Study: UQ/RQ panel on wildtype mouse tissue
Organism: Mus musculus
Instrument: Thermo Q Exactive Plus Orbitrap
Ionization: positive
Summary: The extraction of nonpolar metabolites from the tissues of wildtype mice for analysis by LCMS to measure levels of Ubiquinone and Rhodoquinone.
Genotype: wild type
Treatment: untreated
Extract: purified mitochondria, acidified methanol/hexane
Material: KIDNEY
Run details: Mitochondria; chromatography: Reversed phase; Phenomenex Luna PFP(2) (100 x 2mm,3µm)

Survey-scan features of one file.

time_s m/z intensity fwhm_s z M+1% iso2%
291 942.745 4.7e4 15 - - -
291 724.614 4.6e4 6 - - -
291 694.502 4.1e4 5 - - -
291 662.608 4.1e4 5 - - -
291 843.692 4.0e4 3 - - -
291 967.780 4.0e4 4 - - -
291 781.585 3.6e4 5 - - -
291 914.729 3.5e4 9 - - -
292 840.671 7.3e4 2 - - -
292 841.673 6.5e4 11 - - -
292 895.729 6.0e4 9 - - -
292 621.435 5.1e4 4 - - -
292 800.635 4.8e4 6 - - -
292 898.745 4.3e4 3 - - -
292 700.558 4.3e4 4 - - -
292 703.531 4.3e4 2 - - -
292 935.728 7.0e4 10 - - -
292 628.498 6.4e4 291 - - -
292 818.610 6.2e4 14 - - -
292 672.519 4.4e4 11 - - -
292 716.547 3.9e4 6 - - -
292 780.701 3.9e4 8 - - -
293 614.574 7.9e4 4 - - -
293 672.627 6.4e4 8 - - -
293 627.482 3.9e4 3 - - -
294 738.630 1.1e5 4 1 61 42
294 704.640 1.0e5 5 - - -
294 909.718 6.3e4 12 - - -
294 710.502 5.0e4 12 - - -
294 919.699 4.6e4 7 - - -
294 913.725 4.2e4 7 - - -
294 752.521 9.6e4 15 1 45 -
294 796.638 8.6e4 3 - - -
294 744.577 7.2e4 6 1 41 -
294 722.610 6.7e4 2 - - -
294 743.588 6.1e4 4 - - -
294 847.642 5.5e4 7 - - -
294 751.513 4.8e4 7 - - -
294 659.491 4.4e4 5 - - -
294 785.560 4.3e4 2 - - -
294 706.650 3.9e4 4 - - -
294 929.728 3.8e4 4 - - -
294 730.663 3.7e4 4 - - -
294 684.668 3.7e4 3 - - -
295 888.677 5.3e4 3 - - -
296 883.703 8.2e4 31 - - -
296 870.665 7.9e4 2 - - -
296 712.612 7.2e4 7 1 64 -
296 882.724 6.9e4 14 - - -
296 887.682 5.7e4 7 - - -
296 889.682 5.4e4 12 - - -
296 896.730 5.3e4 11 - - -
296 946.726 5.2e4 9 - - -
296 920.690 5.2e4 9 - - -
296 892.638 4.7e4 2 - - -
296 699.599 4.5e4 12 - - -
296 703.542 4.2e4 4 - - -
296 717.552 4.1e4 14 - - -
296 828.545 3.5e4 4 1 53 -
296 962.781 4.7e4 18 1 64 -
296 729.562 4.6e4 5 - - -
296 682.618 4.2e4 5 1 60 -
296 804.702 4.0e4 9 - - -
296 916.715 3.8e4 7 - - -
297 842.672 1.2e5 7 1 70 -
297 652.638 8.1e4 16 1 54 -
297 933.697 4.4e4 8 - - -
297 830.685 6.8e4 9 - - -
297 821.611 6.3e4 16 - - -
297 831.699 3.6e4 5 - - -
298 604.526 1.0e5 11 - - -
298 854.582 5.7e4 4 - - -
298 921.731 4.5e4 14 - - -
298 936.745 4.5e4 6 - - -
298 960.755 4.3e4 12 1 69 -
298 605.518 4.2e4 4 - - -
298 786.494 3.7e4 14 - - -
298 924.762 3.7e4 6 - - -
299 654.645 1.1e5 5 1 44 -
299 686.643 6.5e4 4 - - -
299 901.740 5.6e4 14 - - -
299 898.753 4.6e4 20 - - -
299 959.733 3.9e4 18 - - -
299 796.535 3.8e4 4 - - -
299 733.625 5.7e4 2 - - -
300 711.551 1.1e5 3 - - -
300 820.606 5.3e4 2 - - -
300 778.678 5.2e4 4 - - -
300 718.666 4.9e4 4 - - -
300 757.584 4.9e4 4 - - -
300 748.545 4.2e4 9 - - -
300 872.729 4.0e4 5 - - -
300 752.654 3.9e4 4 - - -
301 685.538 1.3e5 4 - - -
301 701.513 8.1e4 4 - - -
301 779.579 6.4e4 4 - - -
301 726.631 4.6e4 14 - - -
301 876.644 4.6e4 4 - - -
301 922.772 3.9e4 7 1 83 -
301 799.681 3.6e4 7 - - -
302 943.761 7.2e4 8 - - -
302 647.455 7.0e4 4 - - -
302 918.720 7.0e4 4 - - -
302 857.701 6.2e4 21 - - -
302 969.770 5.4e4 6 1 72 43
302 908.727 4.2e4 4 - - -
302 977.721 3.6e4 9 2 90 -
302 831.573 1.3e5 2 - - -
302 926.753 5.8e4 20 - - -
302 839.667 5.2e4 9 - - -
303 937.746 1.2e5 3 - - -
303 938.773 1.0e5 4 - - -
303 869.722 6.4e4 12 - - -
303 868.728 6.4e4 6 - - -
303 878.750 6.3e4 4 - - -
303 877.739 5.6e4 4 - - -
303 955.728 5.5e4 6 1 68 -
303 610.391 5.1e4 3 - - -
303 808.712 4.6e4 10 - - -
303 731.567 4.4e4 5 - - -
304 886.746 1.5e5 7 1 48 -
304 631.112 1.3e5 3 1 62 50
304 906.786 9.6e4 2 - - -
304 885.723 9.6e4 7 - - -
304 900.748 8.6e4 41 - - -
304 790.533 8.1e4 7 - - -
304 909.724 7.9e4 18 - - -
304 902.703 6.3e4 7 - - -
304 656.633 6.1e4 3 1 54 -
304 926.760 6.1e4 6 - - -
304 834.726 5.9e4 6 1 43 -
304 927.745 5.8e4 18 - - -
304 932.800 5.6e4 4 - - -
304 696.646 5.2e4 9 1 51 -
304 732.553 5.1e4 4 - - -
304 852.725 5.0e4 7 - - -
304 907.818 4.7e4 3 - - -
304 861.731 4.5e4 8 - - -
304 780.691 4.4e4 8 1 52 -
304 872.716 4.4e4 10 - - -
304 880.754 4.2e4 8 - - -
304 929.747 4.0e4 9 - - -
304 692.652 3.9e4 11 - - -
304 764.693 3.9e4 4 - - -
304 736.684 3.6e4 11 1 61 -
304 847.745 3.6e4 3 - - -
304 910.731 1.1e5 8 - - -
304 860.743 9.7e4 7 - - -
304 884.729 9.5e4 15 - - -
304 642.603 7.2e4 4 1 45 -
304 897.730 6.1e4 24 - - -
304 825.675 5.7e4 6 - - -
304 902.715 5.5e4 14 - - -
304 955.711 5.5e4 7 - - -
304 859.723 5.3e4 25 - - -
304 851.730 5.1e4 7 - - -
304 776.564 5.1e4 28 1 68 -
304 832.714 5.0e4 11 - - -
304 930.757 4.8e4 14 - - -
304 890.679 4.7e4 6 - - -
304 854.710 4.6e4 8 - - -
304 871.728 4.5e4 13 - - -
304 840.697 4.1e4 9 - - -
304 820.733 3.9e4 5 - - -
305 771.611 1.5e5 5 - - -
305 740.520 1.1e5 10 - - -
305 727.576 7.3e4 2 - - -
305 865.687 7.2e4 10 1 78 -
305 825.690 6.0e4 4 - - -
305 901.728 5.2e4 7 - - -
305 772.639 5.0e4 2 - - -
305 904.764 5.0e4 17 - - -
305 806.700 4.6e4 8 1 67 -
305 903.732 3.8e4 15 - - -
305 740.642 1.3e5 3 1 47 25
305 856.695 7.9e4 2 - - -
305 936.762 6.5e4 2 - - -
305 751.550 5.4e4 8 - - -
305 694.703 4.1e4 4 - - -
306 742.522 1.1e5 9 1 61 -
306 648.403 9.4e4 6 1 44 -
306 648.855 9.1e4 6 1 49 -
306 693.682 8.4e4 6 - - -
306 915.708 6.9e4 10 - - -
306 746.585 4.3e4 5 - - -
306 770.648 4.1e4 6 - - -
306 616.464 3.7e4 24 - - -
307 741.524 1.2e5 9 - - -
307 752.517 1.0e5 7 1 41 24
307 773.441 1.0e5 14 - - -
307 630.401 5.5e4 6 1 48 -
307 889.667 4.9e4 10 - - -
307 732.675 4.4e4 6 1 55 -
307 933.681 4.3e4 7 - - -
307 714.520 3.6e4 9 - - -
307 600.609 3.6e4 8 1 39 -
307 686.586 1.3e5 6 1 46 -
307 832.575 6.2e4 4 - - -
307 849.571 5.1e4 4 - - -
307 804.568 3.7e4 6 - - -
308 756.547 6.3e4 41 - - -
308 690.636 5.9e4 6 1 48 -
309 818.611 1.5e5 4 1 73 -
309 814.681 8.9e4 6 1 72 30
310 943.740 5.3e4 12 - - -
310 620.438 1.4e5 289 - - -
310 817.459 8.1e4 28 - - -
310 909.703 7.8e4 8 - - -
310 935.711 5.8e4 18 - - -
310 679.482 3.5e4 16 - - -
311 934.703 5.1e4 10 - - -
311 899.747 4.5e4 25 - - -
311 698.562 4.5e4 2 - - -
311 611.609 4.2e4 34 - - -
312 836.746 8.1e4 4 - - -
312 940.757 6.1e4 4 - - -
312 929.753 4.8e4 4 - - -
312 864.758 3.8e4 3 - - -
312 755.550 3.7e4 6 - - -
312 713.568 7.7e4 6 1 32 -
313 829.664 5.5e4 2 - - -
313 885.732 8.1e4 14 - - -
313 812.640 5.9e4 9 - - -
313 787.622 5.3e4 69 - - -
313 682.485 4.5e4 28 - - -
314 916.688 1.1e5 4 - - -
314 910.743 1.0e5 12 - - -
314 768.547 8.6e4 31 1 49 -
314 933.697 7.3e4 12 - - -
314 767.531 6.2e4 18 - - -
314 881.684 5.2e4 4 - - -
315 752.517 8.0e4 6 - - -
315 703.529 7.5e4 4 - - -
315 634.454 7.3e4 28 1 50 -
315 773.428 5.8e4 18 - - -
315 796.537 5.3e4 15 - - -
315 967.772 4.4e4 4 - - -
315 704.517 4.2e4 102 1 67 -
315 614.486 3.9e4 38 - - -
315 799.672 3.6e4 4 - - -
315 907.687 1.1e5 11 - - -
315 839.676 9.9e4 10 1 70 -
315 687.549 7.6e4 3 - - -
315 937.753 6.6e4 9 - - -
315 688.535 6.1e4 4 - - -
315 625.636 5.4e4 7 - - -
315 710.627 4.5e4 7 1 50 -
315 726.522 3.7e4 4 - - -
316 658.611 1.4e5 6 1 51 17
316 813.664 7.3e4 11 - - -
316 684.629 7.2e4 4 1 40 -
316 656.591 6.4e4 4 - - -
316 880.765 6.4e4 8 - - -
317 827.681 1.6e5 4 - - -
317 853.733 1.6e5 6 1 60 -
317 892.700 9.2e4 7 - - -
317 884.732 8.3e4 14 - - -
317 928.764 8.2e4 10 1 67 -
317 856.705 5.7e4 8 - - -
317 642.508 3.9e4 18 - - -
317 830.699 3.8e4 5 - - -
317 889.782 1.6e5 4 - - -
317 940.766 1.3e5 4 - - -
317 939.777 8.8e4 17 - - -
317 866.693 8.6e4 9 - - -
317 808.710 7.6e4 8 - - -
317 929.754 5.6e4 8 - - -
317 966.756 5.6e4 5 - - -
317 945.738 4.7e4 6 - - -
317 809.724 4.3e4 9 1 61 -
317 946.729 4.2e4 5 - - -
317 927.752 3.9e4 6 - - -
318 834.724 1.4e5 9 1 59 -
318 863.748 9.4e4 6 - - -
318 997.724 5.9e4 2 1 46 -
318 848.756 7.4e4 15 1 61 91
318 858.715 6.7e4 23 - - -
318 799.650 5.3e4 7 1 76 -
318 901.745 4.9e4 9 - - -
318 804.548 3.5e4 12 - - -
319 891.701 1.5e5 8 - - -
319 865.688 1.3e5 8 - - -
319 610.608 9.2e4 28 - - -
319 796.670 6.1e4 5 - - -
319 799.642 6.1e4 5 - - -
319 838.705 6.0e4 4 - - -
319 833.579 5.5e4 11 - - -
319 797.663 4.5e4 9 1 79 -
319 746.571 3.6e4 5 - - -
320 902.746 1.1e5 12 1 65 -
320 768.661 1.5e5 6 1 61 -
320 876.757 8.8e4 5 1 66 -
320 751.609 7.9e4 4 - - -
321 639.661 1.3e5 11 1 21 -
321 906.784 8.0e4 9 - - -
321 937.765 7.4e4 4 - - -
321 666.696 6.9e4 4 1 48 -
321 794.693 6.5e4 6 - - -
321 827.716 5.7e4 5 - - -
321 880.772 5.4e4 11 - - -
321 971.769 3.5e4 3 - - -
321 947.708 7.7e4 5 1 75 58
321 901.760 5.3e4 7 - - -
321 924.760 4.6e4 12 1 74 -
322 938.775 9.7e4 18 - - -
322 852.637 3.8e4 4 - - -
323 882.724 1.0e5 6 - - -
323 837.762 3.7e4 9 - - -
323 642.503 3.7e4 12 - - -
323 932.792 7.1e4 18 - - -
323 736.545 5.7e4 2 - - -
323 946.754 4.8e4 6 - - -
323 611.618 4.3e4 5 - - -
323 777.571 3.8e4 30 - - -
324 788.515 1.4e5 18 1 54 -
324 883.714 9.8e4 3 - - -
324 885.703 8.8e4 15 - - -
324 790.547 8.5e4 2 - - -
324 601.529 8.5e4 9 - - -
324 874.759 7.5e4 10 1 52 -
324 677.665 6.3e4 9 1 48 20
324 809.581 5.3e4 16 - - -
324 716.552 4.7e4 274 - - -
324 822.741 4.0e4 14 - - -
324 788.673 8.9e4 3 1 50 -
324 844.716 8.8e4 12 - - -
324 658.645 7.1e4 10 - - -
324 815.691 6.3e4 14 - - -
324 847.749 5.6e4 8 - - -
324 830.745 4.9e4 10 - - -
324 762.683 4.6e4 3 - - -
325 936.749 9.1e4 8 1 89 -
325 962.771 5.0e4 8 - - -
326 794.507 5.3e4 14 - - -
326 995.806 4.1e4 6 - - -
326 812.736 3.8e4 4 - - -
326 676.661 1.3e5 10 - - -
326 739.508 1.2e5 54 - - -
326 738.629 7.8e4 4 1 57 24
326 705.129 7.2e4 5 - - -
326 784.581 6.1e4 78 1 47 -
326 743.534 6.1e4 8 - - -
326 758.571 5.5e4 71 - - -
326 706.131 5.5e4 4 - - -
326 742.537 5.1e4 7 - - -
326 745.543 4.8e4 6 - - -
326 707.129 4.4e4 4 1 62 -
326 650.871 3.8e4 7 1 56 -
326 778.571 3.7e4 25 - - -
327 911.715 1.1e5 13 - - -
327 780.634 1.0e5 5 - - -
327 881.770 1.0e5 14 1 65 -
327 790.537 8.1e4 8 - - -
327 923.768 8.1e4 6 - - -
327 873.756 6.1e4 12 - - -
327 757.567 4.4e4 9 - - -
327 808.713 3.9e4 9 1 44 -
327 688.620 3.6e4 5 - - -
328 736.662 6.7e4 6 - - -
328 839.748 5.8e4 9 - - -
328 818.596 5.1e4 15 - - -
328 737.656 4.0e4 6 - - -
328 710.629 1.1e5 4 1 41 14
328 816.600 4.2e4 4 - - -
328 899.767 4.2e4 12 - - -
329 796.651 9.0e4 6 - - -
329 834.745 7.5e4 6 - - -
329 832.729 6.6e4 8 1 42 -
329 776.564 5.9e4 27 - - -
329 806.696 5.8e4 6 1 58 -
329 730.562 5.5e4 42 1 75 -
329 726.599 5.0e4 4 - - -
329 731.563 4.6e4 7 - - -
329 729.557 4.2e4 5 - - -
329 843.708 1.5e5 15 - - -
329 608.637 1.2e5 4 1 40 -
329 907.658 6.0e4 4 - - -
329 902.685 4.0e4 6 - - -
329 933.702 3.8e4 7 - - -
329 814.542 3.7e4 28 1 50 -
329 642.513 3.7e4 20 1 50 -
330 909.708 1.5e5 17 1 70 -
330 840.706 1.3e5 9 - - -
330 930.777 1.1e5 14 1 67 -
330 935.718 9.3e4 18 1 69 -
330 940.800 7.9e4 12 - - -
330 947.724 4.9e4 7 - - -
330 740.510 4.2e4 10 - - -
331 872.713 5.2e4 11 - - -
331 721.581 1.5e5 5 1 34 -
331 884.710 8.1e4 10 - - -
332 841.695 1.5e5 16 1 55 -
332 883.693 1.2e5 12 - - -
332 796.535 5.1e4 3 - - -
332 696.656 4.1e4 13 - - -
332 737.544 3.7e4 15 - - -
333 829.723 6.0e4 6 - - -
333 926.766 4.6e4 10 - - -
333 994.789 7.9e4 6 1 89 45
333 795.489 4.7e4 2 - - -
